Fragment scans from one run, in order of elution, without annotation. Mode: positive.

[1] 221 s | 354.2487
```
> [57.0346] 10
> [59.0520] 57
> [87.0427] 20
> [103.0729] 17
> [117.0910] 11
> [131.0750] 12
> [135.1185] 9
> [175.1290] 13
> [203.1306] 11
> [309.2309] 13
> [319.2057] 16
> [337.2186] 100
> [337.2506] 9
> [354.2531] 66
```

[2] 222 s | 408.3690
```
> [149.0232] 100
> [167.0339] 14
> [195.1223] 4
> [279.1600] 6
> [337.2271] 5
> [391.2847] 30
```

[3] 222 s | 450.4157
```
> [59.0627] 84
> [60.0650] 10
> [149.0231] 100
> [151.0965] 9
> [167.0338] 15
> [279.1591] 12
> [337.2265] 4
> [347.3152] 25
> [391.2859] 46
> [408.3126] 5
> [450.4223] 7
```

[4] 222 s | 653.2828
```
> [149.0243] 14
> [151.0953] 5
> [167.0337] 4
> [279.1612] 8
> [347.3146] 36
> [391.2854] 35
> [433.3971] 14
> [450.3439] 82
> [450.4138] 15
> [541.1620] 11
> [580.2655] 14
> [597.2166] 29
> [636.3287] 70
> [653.2822] 100
```

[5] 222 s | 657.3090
```
> [347.3173] 13
> [391.2841] 12
> [433.3875] 5
> [450.3485] 30
> [450.4206] 4
> [524.2098] 3
> [541.1620] 12
> [580.2731] 7
> [597.2216] 23
> [636.3289] 55
> [653.2825] 82
> [653.3676] 7
> [653.4540] 9
> [657.3073] 100
```

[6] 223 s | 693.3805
```
> [59.0622] 9
> [302.1451] 4
> [347.3160] 4
> [413.2636] 5
> [414.2720] 9
> [415.2759] 7
> [450.3323] 5
> [597.2184] 12
> [636.3308] 21
> [653.2819] 37
> [657.3058] 97
> [657.5082] 4
> [693.3754] 100
```

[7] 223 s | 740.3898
```
> [413.2679] 8
> [414.2708] 13
> [415.2719] 11
> [450.3376] 6
> [597.2205] 6
> [636.3257] 13
> [653.2817] 21
> [657.3107] 62
> [693.3799] 100
```

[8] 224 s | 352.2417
```
> [57.0370] 5
> [59.0503] 6
> [74.0974] 100
> [87.0467] 12
> [115.0768] 6
> [117.0876] 5
> [149.0181] 4
> [155.0796] 19
> [179.1012] 6
> [190.9971] 12
> [197.1280] 34
> [214.1250] 9
> [214.1579] 26
```

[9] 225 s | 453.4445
```
> [59.0622] 100
> [197.1284] 42
> [197.1493] 20
> [214.1552] 48
> [335.2603] 20
> [335.3011] 22
> [352.1836] 16
> [352.1978] 25
> [352.2354] 85
> [352.2581] 53
> [352.3245] 17
> [352.3592] 47
> [421.3648] 18
> [435.3392] 18
```

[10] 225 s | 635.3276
```
> [301.1400] 100
> [579.2537] 5
> [579.2875] 14
> [635.3257] 18
```

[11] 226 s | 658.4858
```
> [177.0883] 4
> [301.1414] 100
> [467.1480] 6
> [523.1953] 7
> [579.2725] 33
> [579.4147] 7
> [635.3270] 41
> [635.4102] 6
> [635.4468] 15
> [635.4976] 6
> [658.4927] 11
```

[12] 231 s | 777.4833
```
> [163.1108] 7
> [179.1056] 14
> [217.1601] 7
> [219.1736] 64
> [413.2639] 100
> [468.2090] 6
> [524.2749] 22
> [583.4020] 6
> [592.2667] 7
> [600.4528] 35
> [648.3286] 44
> [686.3765] 6
> [704.3973] 6
> [777.4810] 60
```

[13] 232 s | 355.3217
```
> [177.0020] 10
> [239.2342] 29
> [261.1184] 12
> [294.2013] 10
> [311.2974] 100
> [312.3230] 27
> [329.0119] 8
> [329.1468] 18
> [329.1624] 8
> [329.1858] 39
> [329.2121] 10
> [338.3391] 30
> [338.3521] 13
> [355.3236] 9
```

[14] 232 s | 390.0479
```
> [174.9919] 18
> [176.1358] 18
> [239.2402] 42
> [261.1089] 16
> [311.1765] 19
> [311.2780] 13
> [311.2979] 100
> [312.3298] 28
> [329.1638] 14
> [338.3449] 82
> [341.3014] 14
> [355.2254] 23
> [355.3015] 26
> [355.3294] 36
```

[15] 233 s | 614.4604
```
> [149.0234] 100
> [167.0346] 8
> [177.0910] 19
> [279.1623] 8
> [385.3043] 15
> [391.2856] 46
> [402.3232] 50
> [614.4604] 45
```

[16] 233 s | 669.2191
```
> [59.0623] 18
> [223.0644] 24
> [355.0731] 69
> [359.0311] 15
> [371.1046] 100
> [373.0939] 20
> [445.1174] 18
> [614.4712] 50
> [628.1959] 44
> [628.2190] 21
> [631.1924] 16
> [631.3892] 22
> [631.4306] 15
> [669.2268] 25
```

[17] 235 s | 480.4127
```
> [88.1126] 100
> [89.1158] 39
> [149.0217] 21
> [167.9916] 23
> [195.1230] 23
> [251.0458] 29
> [325.1888] 10
> [325.3255] 51
> [363.3139] 17
> [380.2212] 11
> [380.2734] 68
> [380.3469] 24
> [445.3542] 9
> [463.3943] 24
```

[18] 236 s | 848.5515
```
> [301.1429] 100
> [302.1450] 98
> [325.3193] 6
> [429.3044] 7
> [480.2751] 10
> [480.3905] 41
> [563.3807] 71
> [580.2636] 7
> [580.2988] 31
> [580.4056] 63
> [580.4634] 7
> [580.5334] 25
> [831.4335] 7
> [848.5631] 71
```

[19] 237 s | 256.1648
```
> [57.0739] 4
> [127.0861] 49
> [131.9597] 5
> [133.0955] 13
> [143.1174] 5
> [149.9718] 7
> [154.9759] 8
> [155.0799] 11
> [163.0760] 100
> [172.9871] 12
> [173.1267] 10
> [197.0936] 11
> [214.1572] 17
> [239.1406] 68
```

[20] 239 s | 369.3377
```
> [135.1167] 5
> [142.1204] 4
> [256.2569] 5
> [303.3032] 16
> [321.3166] 15
> [324.3303] 6
> [338.2347] 6
> [338.3427] 100
```

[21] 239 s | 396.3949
```
> [59.0625] 38
> [101.0621] 4
> [303.3111] 5
> [321.3142] 22
> [338.2201] 11
> [338.3421] 100
> [352.2378] 7
> [369.3328] 8
> [369.3623] 8
> [396.3954] 8
```

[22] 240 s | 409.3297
```
> [149.0232] 100
> [150.0253] 44
> [167.0328] 10
> [303.3102] 13
> [321.3199] 14
> [324.3220] 6
> [338.2189] 9
> [338.3427] 90
> [369.2246] 6
> [369.3524] 7
> [392.2835] 25
> [396.3097] 6
> [396.4082] 8
> [409.3287] 71
```

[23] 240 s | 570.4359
```
> [174.1488] 11
> [177.0897] 19
> [297.2797] 21
> [338.3436] 12
> [392.2869] 4
> [409.3332] 15
> [430.2433] 4
> [430.3892] 100
> [570.4316] 20
```

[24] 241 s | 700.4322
```
> [219.1736] 73
> [242.1148] 6
> [264.0974] 4
> [409.3313] 3
> [430.3929] 20
> [482.2607] 4
> [570.4429] 15
> [580.5400] 26
> [622.3889] 5
> [678.4485] 32
> [695.3673] 10
> [695.4764] 56
> [700.4283] 100
```

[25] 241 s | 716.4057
```
> [219.1730] 14
> [430.3927] 6
> [482.2645] 6
> [580.5464] 10
> [678.4531] 14
> [695.4815] 26
> [700.4277] 100
> [716.4072] 29
```

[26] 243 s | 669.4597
```
> [59.0628] 13
> [219.1741] 100
> [259.1538] 15
> [303.2905] 21
> [313.2750] 28
> [350.3389] 23
> [360.3256] 23
> [440.3225] 14
> [440.4780] 11
> [497.3863] 65
> [532.2864] 15
> [532.3690] 19
> [532.4236] 33
> [596.3816] 12
```

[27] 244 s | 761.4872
```
> [179.1058] 4
> [219.1740] 83
> [688.3900] 4
> [744.4583] 10
> [761.4854] 100
```

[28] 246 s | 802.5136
```
> [59.0626] 8
> [149.0224] 2
> [279.1593] 2
> [391.2848] 29
> [782.4148] 32
> [798.5892] 4
> [802.5132] 100
```

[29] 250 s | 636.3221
```
> [241.1814] 6
> [259.1897] 17
> [371.3169] 71
> [388.3419] 4
> [458.4171] 6
> [589.2856] 6
> [619.2913] 100
> [636.3280] 15
```

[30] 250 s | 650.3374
```
> [259.1902] 5
> [371.3165] 23
> [619.2910] 100
> [633.3113] 13
> [636.3127] 8
> [650.3441] 4
```

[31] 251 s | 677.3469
```
> [59.0625] 12
> [371.3181] 21
> [577.2430] 4
> [589.2949] 9
> [619.2964] 100
> [633.3173] 39
> [636.3278] 11
> [650.3385] 7
> [650.4140] 5
> [650.4633] 5
> [677.3478] 43
```

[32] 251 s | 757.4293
```
> [219.1741] 86
> [728.4644] 17
> [745.4908] 100
> [757.4360] 7
```

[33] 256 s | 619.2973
```
> [325.3115] 4
> [383.3506] 3
> [400.2526] 3
> [400.3196] 2
> [400.3778] 40
> [533.2177] 3
> [563.2400] 3
> [589.2855] 13
> [619.2939] 100
```

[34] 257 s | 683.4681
```
> [400.3783] 8
> [589.2840] 14
> [619.2931] 100
> [619.4104] 5
> [642.2817] 5
> [666.3503] 11
```

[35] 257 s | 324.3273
```
> [55.0620] 4
> [57.0379] 5
> [59.0531] 22
> [71.0863] 1
> [81.0757] 5
> [101.0591] 7
> [115.0767] 20
> [131.0673] 2
> [149.0243] 21
> [289.1949] 20
> [324.3233] 100
```

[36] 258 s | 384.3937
```
> [59.0629] 7
> [302.1446] 5
> [309.2279] 5
> [324.3261] 10
> [326.3423] 76
> [350.3421] 100
> [367.2669] 12
> [367.3559] 16
```

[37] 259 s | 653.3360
```
> [184.0723] 48
> [302.1447] 5
> [326.3397] 32
> [350.3424] 39
> [367.2738] 10
> [367.3630] 17
> [369.1897] 4
> [384.3348] 28
> [391.1124] 7
> [447.1656] 13
> [647.3930] 4
> [647.4645] 15
> [647.5156] 74
> [653.3436] 100
```

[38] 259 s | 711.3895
```
> [59.0621] 8
> [184.0732] 16
> [326.3454] 9
> [339.1649] 5
> [350.3402] 20
> [367.3585] 8
> [384.3323] 13
> [447.1743] 12
> [647.4255] 4
> [647.5162] 49
> [653.3406] 100
> [653.5049] 5
> [711.3922] 54
```

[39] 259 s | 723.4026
```
> [59.0621] 12
> [326.3420] 12
> [350.3395] 15
> [384.3322] 11
> [447.1609] 7
> [447.1819] 6
> [647.4478] 9
> [647.5081] 33
> [647.5381] 8
> [653.3368] 93
> [711.3904] 100
> [711.4962] 7
> [711.5661] 6
> [723.4008] 54
```

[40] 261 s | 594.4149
```
> [119.0851] 34
> [239.2332] 8
> [257.2448] 8
> [311.2953] 12
> [312.3269] 100
> [367.2663] 8
> [399.3427] 7
> [416.2780] 13
> [416.3279] 13
> [427.3726] 23
> [444.2762] 11
> [444.3294] 9
> [444.4024] 90
> [577.3840] 33
```

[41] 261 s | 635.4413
```
> [59.0628] 16
> [311.2937] 17
> [312.3257] 72
> [367.2502] 9
> [367.3151] 11
> [399.3286] 11
> [399.3628] 9
> [427.3792] 20
> [444.4010] 88
> [577.3892] 70
> [594.3994] 28
> [594.4307] 25
> [594.4620] 100
> [594.5098] 22
```

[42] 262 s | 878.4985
```
> [312.3271] 9
> [444.4014] 10
> [577.3749] 4
> [577.3979] 5
> [594.4202] 8
> [594.4697] 13
> [635.4427] 27
> [693.4885] 71
> [878.5048] 100
```

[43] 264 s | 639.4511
```
> [149.0215] 13
> [219.1749] 66
> [261.1461] 5
> [301.1403] 18
> [302.1468] 11
> [303.3021] 7
> [321.3172] 9
> [338.3433] 100
> [405.2285] 7
> [405.3105] 57
> [405.3608] 7
> [583.2582] 5
> [622.3093] 9
> [622.3337] 4
```

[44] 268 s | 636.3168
```
> [223.0487] 5
> [507.1714] 26
> [563.2355] 12
> [619.2946] 100
> [636.3248] 21
```

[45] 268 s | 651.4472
```
> [198.0870] 18
> [219.1748] 12
> [416.2548] 15
> [507.1699] 25
> [563.2369] 16
> [619.2936] 100
> [636.3226] 14
> [636.4542] 21
> [636.5176] 4
> [651.4506] 36
```

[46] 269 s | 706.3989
```
> [198.0874] 24
> [219.1758] 22
> [416.2584] 31
> [451.1081] 9
> [507.1637] 22
> [563.2363] 9
> [619.2949] 100
> [634.4174] 14
> [636.3085] 16
> [636.4673] 14
> [651.3661] 8
> [651.4271] 29
> [651.4578] 28
> [651.4962] 27
```

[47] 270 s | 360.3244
```
> [123.1165] 3
> [129.0610] 3
> [163.0739] 51
> [301.1471] 12
> [325.2013] 8
> [343.1654] 4
> [360.3200] 100
```

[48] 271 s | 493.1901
```
> [147.0189] 4
> [147.1159] 4
> [159.0801] 5
> [165.0302] 4
> [223.0508] 19
> [241.0618] 9
> [287.0244] 3
> [305.0341] 6
> [361.0962] 8
> [417.1591] 82
> [473.2192] 41
> [493.1906] 100
```

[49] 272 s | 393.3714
```
> [57.0730] 6
> [71.0868] 10
> [109.1012] 20
> [149.0235] 88
> [150.0273] 100
> [151.0284] 62
> [167.0356] 13
> [168.0392] 17
> [169.0372] 5
> [281.1612] 6
> [393.3722] 19
```

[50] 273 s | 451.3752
```
> [59.0626] 4
> [361.0956] 8
> [393.3749] 11
> [411.3845] 22
> [417.1601] 100
> [429.2448] 10
> [451.3747] 76
```

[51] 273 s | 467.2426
```
> [361.0946] 7
> [393.3679] 9
> [411.3816] 15
> [417.1580] 75
> [429.2442] 8
> [429.3751] 5
> [451.3750] 100
> [467.2438] 68
```

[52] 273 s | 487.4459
```
> [59.0635] 8
> [393.3768] 6
> [411.3806] 11
> [417.1602] 61
> [429.2405] 6
> [451.2740] 4
> [451.3762] 84
> [467.2410] 100
```

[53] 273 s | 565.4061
```
> [393.3782] 8
> [411.3843] 15
> [417.1611] 61
> [429.2422] 4
> [429.2624] 5
> [431.3260] 4
> [451.3771] 87
> [467.2444] 100
> [467.3411] 5
> [487.3678] 4
> [487.4441] 4
```

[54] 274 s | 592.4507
```
> [361.0981] 4
> [393.3778] 4
> [411.3896] 8
> [413.3320] 5
> [417.1557] 36
> [429.2384] 3
> [431.3439] 6
> [451.3772] 44
> [467.2466] 71
> [467.3554] 5
> [487.4274] 3
> [565.3451] 4
> [565.4122] 4
> [592.4493] 100
```

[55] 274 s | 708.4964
```
> [88.1126] 34
> [399.1519] 4
> [417.1592] 5
> [451.3718] 9
> [467.2457] 10
> [592.4523] 33
> [605.3177] 89
> [626.4075] 58
> [643.2916] 100
> [643.4432] 19
> [708.4978] 32
```

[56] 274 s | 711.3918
```
> [467.2396] 4
> [592.4608] 10
> [605.3154] 33
> [626.4168] 22
> [643.2947] 36
> [643.4457] 8
> [708.4187] 100
> [708.4965] 22
> [711.3943] 9
```

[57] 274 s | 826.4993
```
> [592.4431] 9
> [605.3121] 30
> [626.4095] 20
> [643.2919] 34
> [643.4594] 5
> [708.4131] 100
> [708.4874] 25
> [711.4005] 12
> [711.4963] 5
> [826.4951] 16
```

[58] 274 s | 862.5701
```
> [592.4363] 7
> [592.4677] 4
> [605.3162] 27
> [626.4133] 11
> [643.2966] 28
> [643.4388] 7
> [708.4088] 100
> [708.4937] 17
> [711.3953] 6
> [711.4940] 4
> [826.4984] 42
> [862.5719] 22
```

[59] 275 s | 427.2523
```
> [88.1134] 11
> [149.0249] 20
> [213.0035] 8
> [214.9841] 12
> [228.9970] 18
> [243.1742] 8
> [247.0079] 16
> [271.1989] 21
> [297.0681] 21
> [335.1246] 57
> [335.1801] 16
> [335.2087] 10
> [335.2290] 12
> [427.2529] 100
```

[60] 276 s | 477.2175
```
> [215.1412] 5
> [223.0497] 8
> [271.2023] 9
> [279.1134] 14
> [305.0287] 8
> [335.1761] 27
> [361.0973] 17
> [417.1579] 100
> [419.1670] 11
> [475.2260] 6
```

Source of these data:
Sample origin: Mus musculus
Material: retinal tissue
Time: 1 year old
Genotype: Abca1/Abcg1 double knockout, cone specific
Dataset: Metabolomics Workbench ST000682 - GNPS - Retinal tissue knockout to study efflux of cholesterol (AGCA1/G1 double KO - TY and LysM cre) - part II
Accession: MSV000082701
